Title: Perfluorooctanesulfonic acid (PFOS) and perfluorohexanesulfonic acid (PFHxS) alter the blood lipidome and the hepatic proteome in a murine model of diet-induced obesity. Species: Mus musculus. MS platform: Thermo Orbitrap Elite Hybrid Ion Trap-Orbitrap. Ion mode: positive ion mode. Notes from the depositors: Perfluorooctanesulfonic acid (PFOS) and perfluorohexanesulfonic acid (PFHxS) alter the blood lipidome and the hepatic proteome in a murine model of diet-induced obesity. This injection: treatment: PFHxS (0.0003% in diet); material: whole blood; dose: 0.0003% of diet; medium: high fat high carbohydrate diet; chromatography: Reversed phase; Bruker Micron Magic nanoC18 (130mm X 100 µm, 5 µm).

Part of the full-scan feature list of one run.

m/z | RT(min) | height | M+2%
354.801 | 41.31 | 1.5e3 | -
909.238 | 41.31 | 1.5e3 | -
354.788 | 41.31 | 1.4e3 | -
355.553 | 41.42 | 1.8e3 | -
355.640 | 41.42 | 1.5e3 | -
354.779 | 41.42 | 1.3e3 | -
354.533 | 41.42 | 1.3e3 | -
354.549 | 41.42 | 1.1e3 | -
354.194 | 41.47 | 6.4e3 | -
427.924 | 41.47 | 2.7e3 | -
605.549 | 41.47 | 2.4e3 | -
383.101 | 41.47 | 2.2e3 | -
355.386 | 41.47 | 2.1e3 | -
357.955 | 41.47 | 2.0e3 | -
402.988 | 41.47 | 1.5e3 | -
421.992 | 41.47 | 1.3e3 | -
384.987 | 41.47 | 1.1e3 | -
639.627 | 41.51 | 2.4e4 | 10
505.086 | 41.51 | 2.2e4 | 29
742.194 | 41.51 | 1.7e4 | -
924.268 | 41.51 | 1.5e4 | 72
999.288 | 41.51 | 1.4e4 | -
469.081 | 41.51 | 1.1e4 | 23
725.162 | 41.51 | 9.5e3 | -
1001.285 | 41.51 | 6.9e3 | -
561.111 | 41.51 | 6.8e3 | -
776.231 | 41.51 | 6.1e3 | -
702.212 | 41.51 | 5.9e3 | -
850.249 | 41.51 | 5.9e3 | 58
354.337 | 41.51 | 5.6e3 | -
708.167 | 41.51 | 5.6e3 | -
746.604 | 41.51 | 5.0e3 | -
639.071 | 41.51 | 5.0e3 | -
784.583 | 41.51 | 4.9e3 | -
1151.279 | 41.51 | 4.5e3 | -
395.063 | 41.51 | 4.5e3 | -
491.035 | 41.51 | 4.4e3 | -
1148.325 | 41.51 | 4.4e3 | -
355.333 | 41.51 | 3.7e3 | -
433.065 | 41.51 | 3.7e3 | -
